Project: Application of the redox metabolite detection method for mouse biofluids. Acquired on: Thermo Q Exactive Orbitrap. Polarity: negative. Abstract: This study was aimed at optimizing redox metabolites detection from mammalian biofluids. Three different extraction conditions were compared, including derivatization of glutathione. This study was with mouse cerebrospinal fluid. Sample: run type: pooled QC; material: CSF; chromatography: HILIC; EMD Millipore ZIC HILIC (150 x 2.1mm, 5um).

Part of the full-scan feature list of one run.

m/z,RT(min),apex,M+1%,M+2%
195.906,0.18,2.3e4,-,-
89.024,0.33,2.8e5,-,-
169.087,0.38,4.4e4,-,-
129.092,0.43,1.6e5,-,-
185.118,0.43,3.1e4,-,-
89.024,0.46,3.0e5,-,-
101.061,0.51,1.9e5,9,-
312.914,0.51,2.4e4,-,-
134.047,0.56,2.4e4,-,-
283.256,0.61,3.4e4,-,-
167.038,0.61,3.0e4,-,-
114.936,0.63,4.4e4,-,-
199.134,0.63,3.0e4,-,-
76.970,0.66,2.6e5,-,-
116.929,0.66,1.9e5,-,-
157.051,0.68,2.5e4,-,-
235.134,0.68,2.3e4,-,-
89.024,0.71,2.7e5,-,-
187.061,0.71,2.3e4,-,-
115.076,0.76,4.1e5,-,-
94.993,0.76,3.9e4,-,-
105.056,0.76,3.2e4,-,-
121.029,0.79,3.3e5,-,-
490.411,0.79,3.0e4,-,-
76.970,0.81,2.4e5,-,-
115.076,0.84,3.9e5,-,-
134.047,0.84,3.3e4,-,-
94.993,0.89,4.2e4,-,-
143.035,0.89,2.4e4,-,-
220.147,0.91,3.9e4,-,-
223.076,0.91,2.3e4,-,-
137.941,0.94,3.9e4,-,-
134.047,0.94,3.3e4,-,-
114.936,0.96,3.7e4,-,-
222.915,0.96,2.5e4,-,-
220.936,0.99,5.1e4,-,-
112.999,0.99,2.7e4,-,-
166.023,0.99,2.7e4,-,-
117.019,1.01,2.1e5,-,-
111.009,1.01,1.6e5,-,-
